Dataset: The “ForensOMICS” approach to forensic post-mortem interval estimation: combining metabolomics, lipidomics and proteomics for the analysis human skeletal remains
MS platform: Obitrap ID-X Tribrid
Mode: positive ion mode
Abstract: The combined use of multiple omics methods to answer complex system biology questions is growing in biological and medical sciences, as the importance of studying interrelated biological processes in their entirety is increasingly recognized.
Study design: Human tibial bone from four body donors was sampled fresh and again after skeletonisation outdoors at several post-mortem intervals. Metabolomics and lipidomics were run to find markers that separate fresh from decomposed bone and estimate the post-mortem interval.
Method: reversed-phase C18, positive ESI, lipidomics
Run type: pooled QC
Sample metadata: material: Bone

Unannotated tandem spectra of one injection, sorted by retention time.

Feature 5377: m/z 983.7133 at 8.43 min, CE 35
# Product m/z	Relative intensity
285.0106	89
299.0632	102
300.0622	77
355.0711	129
359.0309	88
578.5252	118
604.5416	89
895.6357	99
965.7020	87
983.7186	1000

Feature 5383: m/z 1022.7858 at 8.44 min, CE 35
# Product m/z	Relative intensity
111.0918	959
159.1172	793
184.8757	688
226.0125	637
318.3189	623
364.3611	735
423.8030	755
539.1647	699
596.5616	688
603.5322	1000

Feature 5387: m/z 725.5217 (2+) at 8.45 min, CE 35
# Product m/z	Relative intensity
124.0807	96
131.0705	124
133.0860	1000
173.4544	557
173.4640	678
177.1123	506
221.1385	208
341.3422	118
423.9416	93
782.2921	104

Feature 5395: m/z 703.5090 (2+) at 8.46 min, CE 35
# Product m/z	Relative intensity
133.0860	1000
173.4572	713
177.1124	309
199.1254	98
221.1393	145
341.3430	86
445.8604	78
695.5028	96
811.5004	87
1353.0273	78

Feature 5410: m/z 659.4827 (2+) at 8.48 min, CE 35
# Product m/z	Relative intensity
117.0914	162
133.0860	1000
173.4557	716
173.4652	351
177.1125	407
221.1388	326
283.1767	123
385.3681	135
784.4872	169
872.5463	135

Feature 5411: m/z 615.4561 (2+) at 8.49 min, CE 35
# Product m/z	Relative intensity
133.0860	792
173.4599	1000
177.1124	355
221.1392	230
341.3432	131
353.2177	139
598.4576	114
723.4414	118
992.7448	111
993.7625	104

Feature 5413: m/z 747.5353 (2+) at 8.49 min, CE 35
# Product m/z	Relative intensity
133.0863	752
173.4542	615
173.4637	1000
177.1127	358
221.1395	149
375.9061	142
572.9227	131
606.5536	151
739.0220	186
1428.0292	144

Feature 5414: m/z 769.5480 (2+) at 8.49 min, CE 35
# Product m/z	Relative intensity
133.0860	614
173.4534	229
173.4624	1000
177.1126	372
199.1264	144
221.1386	171
272.8805	133
341.3424	132
385.3698	135
1193.8275	141

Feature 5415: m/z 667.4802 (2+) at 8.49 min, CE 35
# Product m/z	Relative intensity
133.0861	1000
147.3479	221
147.3575	401
147.3682	201
173.4559	579
173.4655	293
177.1126	397
199.1257	228
221.1393	245
311.2956	242

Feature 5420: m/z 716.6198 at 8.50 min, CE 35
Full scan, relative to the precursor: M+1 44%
# Product m/z	Relative intensity
89.0604	49
95.0862	66
109.1021	57
135.1180	63
147.1181	116
161.1339	95
175.1497	54
369.3560	1000

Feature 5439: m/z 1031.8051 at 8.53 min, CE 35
# Product m/z	Relative intensity
291.7237	106
294.0671	104
389.6796	119
461.5218	112
604.5393	124
923.3099	133
943.1422	147
943.7214	150
994.3536	126
1031.8060	1000

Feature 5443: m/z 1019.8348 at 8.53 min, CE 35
# Product m/z	Relative intensity
111.0914	857
133.0862	954
154.9780	678
177.1122	915
230.2369	771
338.7168	789
442.2297	759
744.1190	973
763.6051	1000
898.0773	910

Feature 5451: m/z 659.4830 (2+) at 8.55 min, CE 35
# Product m/z	Relative intensity
117.0910	122
133.0860	1000
173.4567	518
173.4661	135
177.1123	530
199.1253	123
221.1387	282
341.3423	122
642.4887	117
828.5165	119

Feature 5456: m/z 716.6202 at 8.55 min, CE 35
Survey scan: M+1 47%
# Product m/z	Relative intensity
95.0863	71
109.1020	69
135.1180	69
147.1180	136
149.1337	45
161.1338	92
175.1498	55
243.2131	52
369.3559	1000

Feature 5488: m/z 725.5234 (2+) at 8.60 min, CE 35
# Product m/z	Relative intensity
133.0860	1000
173.4546	230
173.4643	246
177.1124	497
199.1255	161
221.1387	257
341.3427	151
353.2182	81
385.3692	102
1212.8805	84

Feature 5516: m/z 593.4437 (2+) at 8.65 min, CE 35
# Product m/z	Relative intensity
117.0912	138
133.0861	1000
134.0895	143
173.4580	633
177.1124	578
178.1160	142
199.1256	180
221.1387	278
263.2568	148
576.5621	135

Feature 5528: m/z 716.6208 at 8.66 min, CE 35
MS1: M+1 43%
# Product m/z	Relative intensity
95.0863	53
109.1021	59
135.1180	65
147.1181	115
149.1338	43
161.1339	94
175.1497	55
243.2130	43
369.3560	1000

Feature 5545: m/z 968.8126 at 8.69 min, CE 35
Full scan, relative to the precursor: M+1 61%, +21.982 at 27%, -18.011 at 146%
# Product m/z	Relative intensity
109.1014	687
119.0856	518
225.2862	453
296.8187	465
456.5573	475
481.3923	595
527.4186	470
549.4863	531
575.5032	930
577.5219	1000

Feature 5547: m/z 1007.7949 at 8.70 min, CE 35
# Product m/z	Relative intensity
164.9212	431
319.0611	466
398.1246	480
441.9464	533
480.8991	441
507.3998	505
578.5222	1000
604.5391	789
923.5225	565

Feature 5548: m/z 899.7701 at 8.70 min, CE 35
# Product m/z	Relative intensity
95.0856	595
351.2149	950
550.4935	806
551.5004	647
578.5200	550
617.4344	553
643.4555	1000
769.5580	592
825.6192	548
881.6825	771

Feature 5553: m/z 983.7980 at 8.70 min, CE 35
# Product m/z	Relative intensity
97.0758	403
107.0858	434
111.0918	358
117.0701	390
220.2023	442
238.0063	469
272.0053	484
285.0103	1000
305.2649	599
355.0707	980

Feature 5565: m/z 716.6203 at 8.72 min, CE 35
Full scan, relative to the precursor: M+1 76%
# Product m/z	Relative intensity
89.0604	86
95.0863	68
109.1020	55
133.0870	108
135.1180	53
147.1182	88
161.1338	89
177.1137	44
369.3560	1000
503.3128	52

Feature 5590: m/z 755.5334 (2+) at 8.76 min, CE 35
# Product m/z	Relative intensity
133.0860	50
173.4592	282
475.3038	54
484.3730	53
501.3585	41
603.5386	50
625.5156	80
722.5995	57
757.5648	1000

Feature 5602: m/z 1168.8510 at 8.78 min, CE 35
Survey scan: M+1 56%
# Product m/z	Relative intensity
133.0861	1000
134.0894	373
177.1122	478
213.8675	365
368.7377	354
407.4682	392
436.8073	385
785.9631	389
1067.8485	385
1153.8284	602

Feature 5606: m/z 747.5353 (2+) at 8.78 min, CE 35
# Product m/z	Relative intensity
133.0860	1000
147.3413	208
147.3520	230
147.3616	408
173.4542	382
173.4637	586
177.1123	616
221.1386	327
265.1655	210
341.3407	255

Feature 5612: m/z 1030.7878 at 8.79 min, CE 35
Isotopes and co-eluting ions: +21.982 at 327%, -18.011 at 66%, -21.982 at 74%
# Product m/z	Relative intensity
109.1012	322
200.9562	335
215.1069	302
248.8074	294
334.0492	359
396.8561	344
423.9383	338
447.2757	312
603.5359	500
1030.7791	1000

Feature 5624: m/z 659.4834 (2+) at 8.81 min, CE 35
# Product m/z	Relative intensity
117.0909	113
133.0860	1000
173.4540	204
173.4634	396
177.1123	400
221.1389	150
341.3423	110
353.2180	95
397.2448	81
1036.7710	86

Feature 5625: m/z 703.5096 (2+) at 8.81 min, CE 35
# Product m/z	Relative intensity
133.0860	1000
147.3574	124
173.4555	165
173.4647	89
177.1123	493
221.1387	236
243.1513	87
341.3424	145
385.3683	110
695.4944	123

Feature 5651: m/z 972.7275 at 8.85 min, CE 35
# Product m/z	Relative intensity
252.2691	83
264.2690	1000
282.2798	94
612.6095	118
630.6197	420
954.7269	154

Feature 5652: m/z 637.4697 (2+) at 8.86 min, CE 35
# Product m/z	Relative intensity
133.0860	1000
173.4544	692
173.4641	835
177.1124	644
196.6528	146
266.9836	158
418.8959	143
605.2819	149
661.9986	145
1109.4430	156

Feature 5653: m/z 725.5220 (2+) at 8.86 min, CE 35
# Product m/z	Relative intensity
131.0704	119
133.0861	730
173.4570	1000
173.4660	159
177.1123	399
309.1906	105
341.3437	174
347.4496	88
353.2177	89
467.3759	105

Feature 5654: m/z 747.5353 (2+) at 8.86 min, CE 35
# Product m/z	Relative intensity
133.0860	823
173.4542	616
173.4637	1000
177.1123	332
221.1392	151
341.3426	115
385.3683	178
607.7536	104
962.5355	112
1292.6755	127

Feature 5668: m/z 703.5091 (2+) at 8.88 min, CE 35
# Product m/z	Relative intensity
133.0860	1000
147.3586	142
173.4564	218
177.1124	433
199.1256	160
221.1387	243
265.1653	126
341.3425	180
385.3694	160
1004.6180	108

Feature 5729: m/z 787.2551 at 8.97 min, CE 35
# Product m/z	Relative intensity
86.0965	57
125.0000	65
184.0737	1000

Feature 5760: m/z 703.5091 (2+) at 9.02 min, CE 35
# Product m/z	Relative intensity
133.0860	1000
173.4538	181
173.4633	413
177.1123	615
199.1255	142
221.1386	346
341.3424	246
385.3689	183
916.5681	121
1036.7698	133

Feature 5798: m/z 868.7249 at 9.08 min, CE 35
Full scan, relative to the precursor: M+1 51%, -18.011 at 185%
# Product m/z	Relative intensity
95.0857	872
109.1012	674
439.3432	1000
493.3895	667
510.3895	863
523.4727	894
551.5041	737
561.4525	531
578.5233	555
579.5311	512

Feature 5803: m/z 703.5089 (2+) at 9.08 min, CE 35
# Product m/z	Relative intensity
133.0860	1000
173.4586	734
175.0970	130
177.1124	548
199.1259	102
221.1388	287
265.1652	131
341.3423	174
353.2182	102
694.9974	113

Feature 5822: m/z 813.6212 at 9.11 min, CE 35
# Product m/z	Relative intensity
125.0000	59
184.0737	1000
813.6246	107

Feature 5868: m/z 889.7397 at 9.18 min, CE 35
# Product m/z	Relative intensity
95.0855	552
226.9520	988
261.2219	585
284.8004	593
571.4697	567
575.5018	1000
576.5063	833
577.5204	782
589.4857	600
662.3381	547

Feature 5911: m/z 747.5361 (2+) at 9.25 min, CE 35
# Product m/z	Relative intensity
133.0860	1000
173.4546	291
173.4643	327
177.1124	610
199.1255	110
221.1385	325
341.3426	178
385.3698	153
1004.6189	121
1124.8275	110

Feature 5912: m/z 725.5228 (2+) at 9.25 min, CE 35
# Product m/z	Relative intensity
133.0860	1000
147.3613	184
173.4554	231
173.4650	177
177.1124	487
221.1386	359
341.3423	199
385.3685	135
717.5118	144
725.5253	124

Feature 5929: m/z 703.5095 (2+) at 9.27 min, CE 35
# Product m/z	Relative intensity
133.0861	1000
173.4552	430
173.4648	361
177.1124	529
199.1257	198
221.1387	272
309.1912	122
385.3690	153
694.9963	118
1124.8330	123

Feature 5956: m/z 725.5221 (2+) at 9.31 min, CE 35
# Product m/z	Relative intensity
133.0860	1000
147.3498	117
147.3595	277
173.4622	464
177.1124	518
221.1383	108
251.6645	113
453.3591	134
1048.6487	106
1169.8566	114

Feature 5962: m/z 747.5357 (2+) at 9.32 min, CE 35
# Product m/z	Relative intensity
133.0860	1000
147.3380	161
147.3485	166
147.3586	310
147.3684	163
147.3784	162
173.4578	687
177.1124	497
221.1382	271
385.3697	148

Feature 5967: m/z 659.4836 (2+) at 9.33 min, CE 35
# Product m/z	Relative intensity
117.0911	146
133.0860	1000
173.4543	436
173.4638	650
177.1124	563
199.1253	182
221.1389	294
341.3423	153
353.2181	156
651.4723	144

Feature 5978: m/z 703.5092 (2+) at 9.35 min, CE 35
# Product m/z	Relative intensity
133.0860	1000
173.4529	157
173.4623	948
177.1124	565
221.1386	268
265.1653	155
341.3428	115
385.3697	127
694.9962	116
917.5707	109

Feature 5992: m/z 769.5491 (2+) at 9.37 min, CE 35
# Product m/z	Relative intensity
133.0861	1000
173.4589	702
177.1124	470
199.1258	114
221.1388	194
229.6521	125
341.3429	199
385.3700	123
761.5339	114
769.5443	185

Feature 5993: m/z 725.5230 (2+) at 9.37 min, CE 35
# Product m/z	Relative intensity
133.0861	1000
173.4578	801
177.1125	469
221.1391	318
341.3425	157
717.5110	121
725.5217	128
872.5428	106
916.5675	125
1212.8749	131

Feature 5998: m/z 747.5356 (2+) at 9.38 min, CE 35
# Product m/z	Relative intensity
133.0860	1000
173.4545	525
173.4641	645
175.0967	123
177.1123	424
199.1255	162
221.1387	256
283.1750	93
341.3431	183
960.5864	92

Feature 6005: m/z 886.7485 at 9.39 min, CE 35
# Product m/z	Relative intensity
95.0856	648
111.0918	794
133.0861	898
547.4764	662
558.4254	583
561.4480	579
575.5034	696
630.4799	675
823.6862	921
851.7072	1000

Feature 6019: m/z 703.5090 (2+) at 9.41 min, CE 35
# Product m/z	Relative intensity
133.0863	1000
173.4567	778
173.4661	192
177.1128	529
199.1258	91
221.1394	161
243.1528	126
341.3432	112
385.3689	112
686.5125	93

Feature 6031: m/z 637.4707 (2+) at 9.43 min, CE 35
# Product m/z	Relative intensity
117.0910	156
133.0860	1000
173.4539	169
173.4634	396
177.1124	449
199.1257	158
221.1389	349
309.1911	112
353.2184	110
1080.8007	109

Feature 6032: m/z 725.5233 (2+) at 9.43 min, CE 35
# Product m/z	Relative intensity
133.0860	1000
173.4567	195
177.1124	456
199.1256	134
221.1388	304
309.1915	107
341.3419	161
385.3682	146
717.5101	132
725.5221	124

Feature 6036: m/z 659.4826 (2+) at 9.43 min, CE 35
# Product m/z	Relative intensity
117.0912	104
133.0860	637
173.4599	1000
177.1126	369
221.1390	175
341.3433	87
377.8076	104
642.4886	86
708.2356	90
1080.7985	90

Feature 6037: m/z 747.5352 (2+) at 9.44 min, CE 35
# Product m/z	Relative intensity
133.0861	706
173.4583	1000
177.1125	393
199.1259	119
221.1391	205
341.3420	162
385.3701	124
739.5227	162
747.5424	124
1004.6213	98

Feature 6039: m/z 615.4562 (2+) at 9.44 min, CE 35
# Product m/z	Relative intensity
133.0861	1000
147.3513	189
147.3615	319
147.3708	179
173.4618	619
177.1124	574
199.1253	199
221.1387	317
341.3413	155
385.3695	158

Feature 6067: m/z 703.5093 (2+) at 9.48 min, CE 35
# Product m/z	Relative intensity
133.0860	1000
173.4554	379
173.4649	258
177.1124	499
199.1257	122
221.1388	227
243.1518	86
341.3427	116
385.3675	80
1080.7997	83

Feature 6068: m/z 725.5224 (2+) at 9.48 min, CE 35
# Product m/z	Relative intensity
133.0860	1000
173.4550	335
173.4647	295
177.1124	404
199.1256	100
221.1385	176
309.1918	99
341.3423	167
717.5084	81
725.5240	114

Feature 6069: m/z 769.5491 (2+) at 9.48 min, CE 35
# Product m/z	Relative intensity
133.0860	1000
173.4578	839
177.1124	433
199.1256	206
221.1386	277
469.3807	217
495.3966	180
496.4007	197
580.5300	223
761.5320	154

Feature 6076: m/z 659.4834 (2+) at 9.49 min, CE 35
# Product m/z	Relative intensity
117.0910	137
133.0860	1000
147.3528	100
147.3627	102
173.4608	273
177.1124	528
199.1257	131
221.1387	343
341.3427	155
1081.8014	128

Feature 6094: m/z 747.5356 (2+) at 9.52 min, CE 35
# Product m/z	Relative intensity
133.0860	1000
147.3529	252
147.3627	255
173.4550	354
173.4648	318
177.1124	464
199.1259	143
221.1389	303
353.2185	167
747.5359	209

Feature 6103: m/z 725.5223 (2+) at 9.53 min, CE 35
# Product m/z	Relative intensity
133.0861	1000
173.4536	279
173.4634	572
177.1124	491
199.1258	106
221.1386	259
341.3422	142
717.5121	154
1080.7937	112
1256.9017	135

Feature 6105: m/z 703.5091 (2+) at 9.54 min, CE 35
# Product m/z	Relative intensity
133.0860	1000
173.4614	844
177.1124	558
199.1258	136
221.1387	267
265.1648	141
309.1917	134
341.3423	135
353.2180	169
1124.8237	116

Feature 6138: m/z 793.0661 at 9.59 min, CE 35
# Product m/z	Relative intensity
109.1013	80
493.3901	1000
494.3932	53
519.4053	89
603.5357	365

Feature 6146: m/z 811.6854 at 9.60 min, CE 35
# Product m/z	Relative intensity
95.0855	962
184.0738	1000
205.0389	659
227.1283	773
407.4678	703
444.4437	725
494.3891	799
538.4181	874
555.4040	912
606.5561	718

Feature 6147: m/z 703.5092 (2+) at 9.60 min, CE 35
# Product m/z	Relative intensity
133.0860	1000
173.4608	845
177.1124	431
199.1256	93
221.1388	246
265.1661	79
335.2208	79
960.6008	78
1037.7833	104
1125.8435	89

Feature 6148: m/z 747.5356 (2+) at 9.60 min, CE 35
# Product m/z	Relative intensity
133.0860	1000
173.4543	236
173.4637	403
177.1123	422
199.1253	131
221.1387	294
341.3417	157
730.5419	140
747.5406	179
916.5651	111

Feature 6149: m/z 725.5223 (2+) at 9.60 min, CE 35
# Product m/z	Relative intensity
133.0860	1000
147.3534	204
147.3634	116
173.4534	117
173.4625	446
177.1124	398
221.1387	186
309.1923	120
341.3412	100
385.3678	104

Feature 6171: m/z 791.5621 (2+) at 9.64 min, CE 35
# Product m/z	Relative intensity
173.4535	67
173.4630	203
491.3747	234
493.3900	1000
495.4059	103
519.4053	200
577.5197	68
603.5358	430

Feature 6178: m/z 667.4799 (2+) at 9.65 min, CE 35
# Product m/z	Relative intensity
133.0860	594
169.3554	65
173.4605	1000
175.0972	67
177.1123	263
199.1256	82
221.1386	183
264.2276	70
309.1905	109
424.5943	64

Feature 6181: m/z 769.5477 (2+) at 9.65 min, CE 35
# Product m/z	Relative intensity
133.0860	1000
147.3526	383
147.3631	398
147.3733	231
173.4567	830
177.1123	879
221.1387	474
385.3706	253
761.0314	219
769.5503	357

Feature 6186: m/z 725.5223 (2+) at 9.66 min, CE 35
# Product m/z	Relative intensity
133.0860	1000
173.4537	179
173.4629	540
177.1123	476
221.1382	162
341.3432	161
503.2135	80
561.0188	75
642.2664	75
725.5259	105

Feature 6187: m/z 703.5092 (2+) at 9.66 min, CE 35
# Product m/z	Relative intensity
133.0860	1000
173.4594	609
177.1123	552
199.1256	158
221.1388	236
251.6651	84
341.3422	138
385.3681	97
1124.8113	79
1125.8236	81

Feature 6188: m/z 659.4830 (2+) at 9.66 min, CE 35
# Product m/z	Relative intensity
133.0859	1000
147.3565	188
173.4563	303
177.1122	541
199.1254	147
221.1387	376
229.6520	141
341.3418	129
353.2182	125
397.2448	128

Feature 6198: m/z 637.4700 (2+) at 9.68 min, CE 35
# Product m/z	Relative intensity
117.0911	96
133.0860	614
173.4583	1000
177.1123	322
199.1256	128
221.1382	154
341.3430	74
740.4644	79
872.5337	76
1011.7864	76

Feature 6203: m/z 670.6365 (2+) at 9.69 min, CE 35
# Product m/z	Relative intensity
133.0859	84
173.4610	387
177.1125	65
264.2694	180
265.2526	63
282.2795	326
300.2902	150
634.6154	211
652.6254	1000
670.6335	410

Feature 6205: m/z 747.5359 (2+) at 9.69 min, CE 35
# Product m/z	Relative intensity
133.0860	1000
173.4557	275
173.4652	164
177.1124	577
221.1387	238
341.3423	180
353.2188	127
385.3696	122
747.5398	153
1048.6494	117

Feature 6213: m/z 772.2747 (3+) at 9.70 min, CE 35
# Product m/z	Relative intensity
167.0558	131
173.4540	117
173.4639	189
221.0849	383
225.0434	513
239.0955	1000
295.1038	455
299.0623	526
369.1234	482
755.5887	326

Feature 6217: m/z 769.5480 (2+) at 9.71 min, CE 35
# Product m/z	Relative intensity
133.0861	987
147.3421	275
147.3528	414
147.3621	280
147.3729	249
173.4581	1000
177.1124	455
221.1390	377
327.2006	169
1136.7203	171

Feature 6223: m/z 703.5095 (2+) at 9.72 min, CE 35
# Product m/z	Relative intensity
131.0704	101
133.0859	1000
147.3455	84
147.3559	219
147.3652	113
173.4597	512
177.1124	392
221.1385	177
385.3694	99
1080.7932	99

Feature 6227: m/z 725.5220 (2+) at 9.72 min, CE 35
# Product m/z	Relative intensity
133.0860	833
173.4612	1000
177.1123	280
199.1256	157
221.1387	206
265.1663	100
341.3431	131
353.2184	86
725.5225	82
1373.1376	84

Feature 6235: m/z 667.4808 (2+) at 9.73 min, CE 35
# Product m/z	Relative intensity
133.0860	1000
147.3407	101
147.3613	180
173.4626	313
177.1124	506
199.1253	208
221.1386	222
313.3114	107
828.5196	94
917.5702	98

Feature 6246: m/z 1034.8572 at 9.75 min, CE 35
# Product m/z	Relative intensity
133.0861	1000
135.1165	444
279.1756	492
369.7458	477
421.8325	550
542.6011	547
577.5214	979
615.5032	751
771.6110	665
865.9828	620

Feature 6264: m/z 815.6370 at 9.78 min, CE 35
# Product m/z	Relative intensity
124.9999	68
184.0737	1000
815.6428	146

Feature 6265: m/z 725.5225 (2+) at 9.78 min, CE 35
# Product m/z	Relative intensity
133.0860	666
173.4613	1000
177.1124	395
199.1259	119
221.1386	214
370.3509	103
385.3682	109
725.5178	142
744.1128	100
1301.9268	116

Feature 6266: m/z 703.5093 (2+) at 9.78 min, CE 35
# Product m/z	Relative intensity
133.0860	1000
147.3367	142
147.3463	179
147.3581	265
147.3662	155
147.3762	152
173.4624	707
177.1123	642
221.1382	254
341.3425	203

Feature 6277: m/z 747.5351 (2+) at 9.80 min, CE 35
# Product m/z	Relative intensity
131.0706	87
133.0860	1000
173.4599	817
177.1124	523
199.1260	86
221.1388	151
243.1522	82
309.1914	73
1080.8060	78
1257.9025	86

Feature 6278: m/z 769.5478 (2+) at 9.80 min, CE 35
# Product m/z	Relative intensity
133.0860	1000
147.3436	95
147.3540	180
147.3634	120
173.4594	472
177.1123	406
221.1386	220
309.1905	121
341.3430	128
1257.9061	114

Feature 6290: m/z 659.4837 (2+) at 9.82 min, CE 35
# Product m/z	Relative intensity
117.0910	161
133.0860	1000
147.3506	137
147.3594	98
147.3613	123
173.4605	418
177.1124	395
199.1260	106
221.1387	224
1037.7812	93

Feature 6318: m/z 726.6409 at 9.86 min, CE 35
# Product m/z	Relative intensity
85.1021	100
87.0449	221
89.0605	1000
90.0637	60
117.0920	58
133.0873	522
177.1140	217
221.1407	95
369.3564	303
726.6462	59

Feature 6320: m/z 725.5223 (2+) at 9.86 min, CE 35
# Product m/z	Relative intensity
133.0860	1000
173.4528	150
173.4622	779
177.1124	476
221.1388	316
341.3423	175
717.5112	163
725.5199	240
960.5932	124
1212.8796	131

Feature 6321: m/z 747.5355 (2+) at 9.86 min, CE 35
# Product m/z	Relative intensity
133.0860	1000
147.3577	147
173.4553	214
173.4645	128
177.1123	335
221.1388	298
341.3417	139
353.2173	123
397.2437	99
747.5412	165

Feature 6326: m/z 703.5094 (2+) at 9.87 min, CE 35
# Product m/z	Relative intensity
133.0860	1000
173.4547	561
173.4643	588
177.1124	473
199.1251	166
221.1388	155
243.1514	139
335.2201	338
341.3423	130
1168.8486	144

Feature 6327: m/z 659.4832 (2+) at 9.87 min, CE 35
# Product m/z	Relative intensity
131.0704	162
133.0860	1000
147.3497	174
147.3595	336
173.4624	508
177.1124	564
221.1387	169
651.4692	182
1036.7649	149
1080.7975	180

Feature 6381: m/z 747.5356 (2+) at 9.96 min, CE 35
# Product m/z	Relative intensity
133.0860	1000
173.4564	650
173.4656	163
177.1124	493
221.1380	192
341.3427	151
353.2182	97
385.3692	119
739.5229	119
747.5418	114

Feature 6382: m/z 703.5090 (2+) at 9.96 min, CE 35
# Product m/z	Relative intensity
133.0859	1000
147.3554	193
147.3654	111
173.4605	456
177.1123	327
221.1387	255
309.1916	114
341.3415	107
1056.2100	100
1081.7838	96

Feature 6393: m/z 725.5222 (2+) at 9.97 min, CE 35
# Product m/z	Relative intensity
133.0860	949
173.4530	292
173.4625	1000
175.0966	168
177.1123	461
221.1382	189
341.3422	119
385.3684	145
872.5384	116
1124.8260	172

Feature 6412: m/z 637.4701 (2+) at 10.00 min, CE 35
# Product m/z	Relative intensity
117.0910	126
133.0860	1000
173.4568	597
173.4662	126
177.1124	467
199.1258	131
221.1389	238
341.3432	136
629.4592	95
828.5161	89

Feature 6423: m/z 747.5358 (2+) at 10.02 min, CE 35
# Product m/z	Relative intensity
133.0860	1000
173.4574	497
175.0966	75
177.1124	457
199.1254	106
221.1388	258
309.1917	105
341.3425	139
385.3686	92
739.5229	95

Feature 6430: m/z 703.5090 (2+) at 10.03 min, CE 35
# Product m/z	Relative intensity
133.0860	1000
173.4571	631
173.4666	113
177.1124	320
199.1257	85
221.1386	209
309.1920	93
341.3424	162
353.2173	87
1168.8439	91
